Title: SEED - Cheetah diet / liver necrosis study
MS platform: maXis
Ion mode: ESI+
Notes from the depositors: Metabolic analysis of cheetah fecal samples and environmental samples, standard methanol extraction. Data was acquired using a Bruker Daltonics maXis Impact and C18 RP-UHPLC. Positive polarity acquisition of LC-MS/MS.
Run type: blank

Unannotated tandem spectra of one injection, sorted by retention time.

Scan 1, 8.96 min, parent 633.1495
m/z (Th)	INTENSITY
209.0312	2
223.0641	11
224.0671	4
225.0450	3
227.0397	2
267.0009	2
267.9978	2
269.0016	2
283.0469	4
285.0046	7
286.0128	3
287.0105	2
288.0047	2
299.0640	5
300.0603	3
301.0614	3
355.0659	8
356.0683	6
357.0679	15
358.0714	5
359.0222	3
361.0278	3
371.0995	5
372.0979	2
373.0991	5
431.0850	2
633.1506	100

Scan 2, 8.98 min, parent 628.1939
m/z (Th)	INTENSITY
73.0488	8
149.0437	4
167.0549	8
207.0339	6
223.0642	48
224.0645	11
225.0445	22
226.0412	4
266.9981	12
268.0012	3
268.9939	4
281.0516	17
282.0512	6
283.0454	3
285.0103	30
286.0100	7
287.0057	5
297.0801	6
299.0625	38
300.0640	9
301.0589	5
341.0166	9
342.0237	4
343.0170	3
355.0696	100
356.0704	27
357.0691	19
358.0694	5
359.0306	19
360.0283	7
361.0272	6
371.1003	21
372.1027	9
373.0899	7
429.0874	7
430.0872	4

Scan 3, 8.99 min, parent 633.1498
m/z (Th)	INTENSITY
73.0481	2
91.0599	1
149.0449	2
167.0569	1
223.0639	6
224.0637	3
225.0542	4
226.0478	1
227.0485	1
267.0057	1
268.0038	1
269.0018	1
281.0515	3
282.0511	1
285.0097	5
286.0100	2
287.0088	2
288.0071	1
299.0617	3
300.0596	3
301.0586	3
302.0639	1
343.0160	1
355.0693	5
356.0714	6
357.0674	11
358.0698	2
359.0319	2
359.0657	2
360.0363	1
361.0253	2
371.1005	1
372.1016	2
373.0994	3
431.0818	1
633.1500	100

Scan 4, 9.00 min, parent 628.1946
m/z (Th)	INTENSITY
73.0474	9
91.0597	4
149.0441	5
167.0564	6
207.0325	8
223.0639	54
224.0642	10
225.0450	27
226.0439	6
266.9993	15
268.0009	6
281.0511	15
282.0505	4
283.0525	4
285.0104	29
286.0099	6
287.0091	8
297.0833	7
299.0625	49
300.0630	13
301.0613	4
341.0176	11
342.0177	4
355.0693	100
356.0714	40
357.0687	19
359.0272	20
360.0338	7
361.0280	5
371.1005	21
372.1021	6
373.0862	4
374.0944	3
429.0877	5
445.1187	3
625.0374	3

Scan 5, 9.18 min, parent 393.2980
m/z (Th)	INTENSITY
149.0242	63
393.2991	100

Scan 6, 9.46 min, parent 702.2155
m/z (Th)	INTENSITY
73.0483	5
147.0642	5
149.0441	6
167.0553	6
223.0627	33
224.0625	10
225.0426	16
226.0458	6
266.9996	7
281.0511	16
282.0535	8
285.0116	23
286.0164	9
287.0081	6
297.0829	12
299.0624	37
300.0652	15
301.0662	8
341.0225	13
342.0172	5
343.0169	7
355.0702	100
356.0715	41
357.0710	13
359.0283	39
360.0291	9
361.0305	8
371.0993	25
372.0975	6
373.0918	6
393.3006	4
429.0921	29
430.0862	10
431.0818	4
445.1232	9
447.1187	4

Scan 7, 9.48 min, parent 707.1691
m/z (Th)	INTENSITY
149.0457	1
167.0547	1
223.0621	5
224.0650	1
225.0576	2
226.0450	1
266.9982	1
268.9999	1
281.0507	1
283.0508	1
284.0545	1
285.0061	3
286.0109	2
287.0072	1
297.0850	1
299.0588	3
300.0625	2
301.0569	3
342.0236	1
343.0189	1
355.0699	5
356.0708	5
357.0685	7
358.0711	3
359.0288	3
360.0346	2
361.0265	2
371.1005	2
372.1059	2
373.0963	2
374.0990	2
429.0854	1
430.0836	1
431.0851	1
432.0913	1
707.1678	100

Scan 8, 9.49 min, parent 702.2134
m/z (Th)	INTENSITY
73.0482	5
147.0681	5
149.0460	10
167.0564	6
223.0638	39
224.0637	6
225.0438	13
266.9984	12
267.9979	4
281.0505	16
282.0500	6
285.0096	26
287.0091	6
297.0783	6
299.0632	32
300.0667	10
301.0594	7
339.0389	3
341.0185	14
342.0193	4
343.0171	5
355.0686	100
356.0714	30
357.0692	27
358.0670	4
359.0306	45
360.0287	15
361.0253	6
371.1005	28
372.1022	5
373.0969	5
429.0880	22
430.0893	11
431.0875	6
432.0902	3
445.1230	5

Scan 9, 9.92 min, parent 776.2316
m/z (Th)	INTENSITY
73.0483	6
149.0477	3
167.0553	4
207.0333	3
221.0859	3
223.0651	33
224.0645	5
225.0447	9
266.9992	8
281.0519	17
282.0504	5
285.0084	22
297.0816	11
299.0623	43
300.0637	12
301.0627	5
341.0176	21
342.0163	6
355.0708	100
356.0699	30
357.0694	18
359.0289	43
360.0288	11
361.0249	5
371.1031	28
372.1027	9
373.0943	8
415.0366	6
416.0308	5
429.0909	19
430.0869	6
431.0857	5
445.1223	8
446.1249	7
447.1162	4
503.1088	5

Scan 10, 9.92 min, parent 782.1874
m/z (Th)	INTENSITY
73.0489	2
150.0468	1
167.0573	2
207.0323	1
223.0668	6
225.0620	3
226.0655	3
282.0497	3
286.0105	3
299.0616	4
300.0645	3
301.0628	4
343.0247	1
355.0684	7
356.0683	5
357.0690	10
358.0676	6
359.0622	2
360.0300	3
361.0277	3
362.0261	2
371.0999	1
372.1022	1
373.0981	4
374.1035	4
417.0295	1
431.0835	2
432.0891	3
433.0884	2
447.1221	2
587.5491	3
588.5664	2
782.1893	100

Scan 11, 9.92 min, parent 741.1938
m/z (Th)	INTENSITY
73.0475	8
147.0661	19
149.0455	37
167.0551	25
221.0843	19
225.0423	27
239.0961	32
240.0949	8
241.0921	7
281.0513	47
282.0516	8
285.0084	11
286.0125	5
299.0610	100
300.0626	32
301.0607	11
302.0573	5
326.9672	7
341.0177	33
342.0179	11
343.0129	10
344.9797	16
345.9756	6
355.0698	25
356.0689	9
359.0291	55
360.0298	26
361.0279	11
362.0270	5
415.0369	40
416.0387	13
417.0380	7
429.0856	18
430.0892	6
431.0880	5
503.1060	8

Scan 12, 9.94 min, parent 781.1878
m/z (Th)	INTENSITY
147.0673	2
149.0441	3
167.0561	3
223.0632	7
224.0611	2
225.0437	4
281.0494	4
282.0562	2
283.0444	3
285.0105	4
286.0117	4
287.0063	3
297.0804	2
298.0799	2
299.0614	11
300.0623	5
301.0611	6
341.0174	2
342.0228	2
355.0698	16
356.0709	17
357.0683	18
358.0688	5
359.0286	8
359.0617	2
360.0266	6
361.0261	7
371.1023	5
372.1004	4
373.0962	7
374.0998	3
429.0917	2
430.0889	2
431.0894	4
447.1162	2
781.1873	100

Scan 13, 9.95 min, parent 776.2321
m/z (Th)	INTENSITY
73.0470	4
91.0594	3
147.0657	4
149.0456	9
167.0558	7
223.0636	33
224.0653	7
225.0432	11
266.9991	9
281.0510	17
282.0534	5
285.0104	24
286.0135	4
287.0067	6
297.0838	9
299.0628	42
300.0616	12
341.0174	14
342.0214	4
355.0695	100
356.0707	35
357.0695	22
358.0680	6
359.0285	31
360.0280	11
361.0275	7
371.1006	34
372.1027	11
373.0934	8
415.0370	6
429.0882	23
430.0880	9
431.0888	6
445.1188	9
446.1209	5
504.1122	4

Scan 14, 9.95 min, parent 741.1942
m/z (Th)	INTENSITY
73.0484	7
147.0663	17
149.0459	39
167.0555	36
168.0578	4
207.0323	8
221.0835	16
225.0429	24
226.0446	11
239.0956	26
240.0937	4
281.0507	45
282.0504	15
283.0533	6
285.0103	14
299.0612	100
300.0624	28
301.0618	14
302.0587	5
326.9691	12
341.0179	30
342.0212	8
343.0128	6
344.9750	9
346.9721	4
355.0669	22
356.0721	9
359.0281	54
360.0298	19
361.0246	12
415.0382	26
416.0348	13
417.0314	8
429.0899	12
430.0904	5
503.1089	11

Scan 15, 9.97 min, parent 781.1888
m/z (Th)	INTENSITY
91.0583	4
167.0586	8
223.0629	11
225.0422	4
267.0031	4
267.9983	3
281.0487	4
283.0481	4
285.0114	4
286.0151	4
287.0077	5
299.0627	13
300.0623	5
301.0651	9
302.0665	3
343.0193	4
355.0689	20
356.0683	17
357.0672	24
358.0734	3
359.0296	7
360.0229	10
361.0207	5
371.1004	7
372.1029	5
373.1044	5
374.0869	4
431.0856	6
781.1852	100

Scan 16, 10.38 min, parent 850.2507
m/z (Th)	INTENSITY
73.0490	5
147.0666	3
149.0467	6
167.0582	4
221.0862	3
223.0643	24
224.0648	3
225.0461	7
239.0957	5
267.0013	5
281.0511	13
282.0533	5
285.0102	15
286.0103	3
297.0829	8
299.0614	28
300.0643	8
301.0582	4
341.0179	14
343.0164	3
355.0700	100
356.0713	34
357.0684	19
358.0692	5
359.0296	27
360.0313	8
361.0271	5
371.1000	32
372.1000	12
373.0962	9
415.0369	4
429.0881	24
430.0892	9
431.0856	6
445.1202	11
446.1207	6

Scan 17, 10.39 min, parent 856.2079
m/z (Th)	INTENSITY
149.0450	4
167.0565	5
223.0639	11
224.0657	5
225.0469	5
266.9997	4
281.0498	7
283.0468	5
285.0108	8
287.0106	4
299.0641	13
300.0650	10
301.0644	12
341.0188	5
342.0194	4
343.0152	6
355.0700	35
356.0711	33
357.0687	42
358.0678	18
359.0290	10
359.0685	7
360.0302	12
361.0273	10
362.0235	4
371.1012	13
372.1003	10
373.0983	14
374.1018	4
429.0898	7
430.0937	6
431.0868	15
432.0890	7
448.1180	4
505.1078	4
856.2067	100

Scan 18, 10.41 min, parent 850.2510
m/z (Th)	INTENSITY
73.0478	5
149.0452	5
167.0564	6
221.0818	3
223.0638	23
224.0639	4
225.0442	8
239.0944	5
266.9996	8
281.0513	14
282.0539	3
285.0099	19
286.0073	4
297.0837	7
299.0628	31
300.0628	7
301.0594	4
341.0188	18
342.0164	5
355.0709	100
356.0711	34
357.0683	23
358.0685	4
359.0294	32
360.0304	8
361.0261	6
371.1016	34
372.1023	10
373.0935	9
415.0368	5
429.0893	20
430.0930	9
431.0869	5
445.1215	10
446.1203	5
503.1030	4

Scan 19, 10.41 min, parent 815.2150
m/z (Th)	INTENSITY
73.0482	8
147.0668	8
149.0448	15
167.0553	12
221.0848	15
222.0851	7
225.0427	10
226.0436	5
227.0388	4
239.0958	29
240.0978	10
266.9984	7
281.0512	17
285.0093	14
286.0145	8
287.0111	4
299.0623	40
300.0620	15
301.0603	5
326.9631	5
341.0188	12
343.0129	3
344.9784	5
355.0697	100
356.0707	28
357.0642	19
358.0719	3
359.0273	22
360.0302	7
361.0309	3
373.0866	4
415.0353	15
417.0326	3
418.9921	7
429.0905	8
489.0605	3

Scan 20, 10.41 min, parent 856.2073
m/z (Th)	INTENSITY
149.0470	5
223.0622	14
224.0675	9
225.0456	5
282.0502	6
283.0458	5
285.0068	18
287.0100	6
297.0802	4
299.0622	12
300.0632	8
301.0611	11
302.0627	6
341.0145	4
343.0220	7
355.0709	44
356.0698	29
357.0678	40
358.0674	17
359.0296	13
359.0659	8
360.0286	9
361.0293	15
362.0282	6
371.1065	7
372.1023	9
373.0908	12
374.1020	6
375.0934	4
429.0863	7
430.0913	5
431.0840	11
432.0910	7
447.1163	5
448.1186	4
856.2067	100

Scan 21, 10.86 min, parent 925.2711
m/z (Th)	INTENSITY
73.0488	4
149.0458	7
167.0551	3
223.0640	15
224.0643	4
225.0471	5
239.0945	5
266.9992	3
281.0511	10
285.0096	10
286.0090	3
297.0843	9
299.0628	26
300.0658	7
301.0606	5
341.0186	12
342.0182	5
355.0708	100
356.0706	37
357.0692	19
358.0663	5
359.0285	25
360.0290	7
361.0294	4
371.1010	41
372.1012	15
373.0964	12
415.0387	4
429.0890	35
430.0886	12
431.0872	7
445.1196	15
446.1190	7
447.1194	6
503.1079	5
922.0080	3

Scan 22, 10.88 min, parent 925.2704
m/z (Th)	INTENSITY
147.0669	3
149.0452	4
167.0565	5
223.0643	19
224.0638	4
225.0463	7
239.0968	4
266.9986	6
281.0507	14
282.0515	4
283.0506	3
285.0100	13
286.0076	4
287.0052	4
297.0820	8
299.0638	25
300.0629	9
341.0180	14
342.0203	6
355.0703	100
356.0701	34
357.0667	19
358.0705	6
359.0278	40
360.0299	10
361.0244	5
371.1022	44
372.1024	17
373.0950	12
415.0398	6
429.0879	31
430.0884	14
431.0865	9
445.1195	13
446.1208	5
922.0107	3

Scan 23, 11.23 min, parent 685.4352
m/z (Th)	INTENSITY
685.4355	100

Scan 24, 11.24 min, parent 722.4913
m/z (Th)	INTENSITY
495.2676	8
496.2705	3
551.3297	10
552.3353	4
607.3883	10
608.3939	5
663.4546	7
664.4549	3
685.4348	100
686.4383	27

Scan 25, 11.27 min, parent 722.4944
m/z (Th)	INTENSITY
439.2011	3
495.2704	10
496.2687	3
551.3293	10
552.3373	4
607.3892	10
608.3967	3
663.4519	6
664.4545	3
685.3440	3
685.4356	100
686.4377	30

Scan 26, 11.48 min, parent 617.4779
m/z (Th)	INTENSITY
393.9655	7
415.9707	6
455.9745	3
477.9893	11
540.0065	22
558.0139	8
559.5189	100
560.5212	45
561.5223	4
615.4217	3
615.5818	4

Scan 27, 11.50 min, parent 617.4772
m/z (Th)	INTENSITY
125.9904	4
331.9590	4
351.9619	4
393.9755	6
413.9832	5
415.9677	4
455.9861	6
457.9799	3
475.9907	11
477.9886	24
540.0053	33
558.0170	12
559.1334	3
559.5171	100
560.5226	44
561.5197	9
615.5770	10

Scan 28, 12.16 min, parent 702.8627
m/z (Th)	INTENSITY
90.9786	11
158.9635	39
226.9525	100
227.9629	7
282.8897	5
291.9056	8
294.9384	9
362.9286	10
430.9122	7

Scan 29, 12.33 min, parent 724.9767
m/z (Th)	INTENSITY
214.9178	8
230.8935	4
232.9275	5
248.9041	2
266.9167	2
582.0236	11
602.0319	5
637.9557	5
639.9402	2
661.9595	3
663.9475	2
681.9623	14
683.9481	22
684.9479	6
685.9498	7
686.9655	3
701.9617	100
702.9647	17
703.9575	50
704.9636	7
705.9709	2
711.9543	24
712.9738	3
713.9556	13
724.9788	5

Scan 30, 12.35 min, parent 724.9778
m/z (Th)	INTENSITY
214.9190	8
232.9277	4
248.9002	2
282.8853	3
344.8734	3
560.9944	3
582.0214	11
599.9338	3
601.9305	2
602.0198	4
619.9380	3
622.0081	3
637.9506	3
639.9427	4
661.9427	3
663.9594	3
665.9482	3
681.9539	14
682.9610	2
683.9520	31
684.9551	6
685.9513	11
701.8712	3
701.9615	100
702.9639	14
703.9604	51
704.9623	10
705.9697	2
711.9581	28
712.9595	4
713.9539	16
724.9822	6

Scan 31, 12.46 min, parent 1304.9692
m/z (Th)	INTENSITY
248.8983	3
266.9193	3
683.9513	20
684.9651	4
685.9503	12
701.9609	100
702.9652	9
703.9590	46
704.9572	4
705.9690	3
711.9583	21
713.9609	12
1017.1177	2
1304.9606	15

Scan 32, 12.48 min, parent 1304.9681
m/z (Th)	INTENSITY
622.0457	3
681.9496	4
683.9517	21
684.9551	7
685.8950	3
685.9464	8
701.9600	100
702.9606	11
703.9595	35
704.9633	4
711.9535	22
712.9566	4
713.9525	7
1304.9797	23
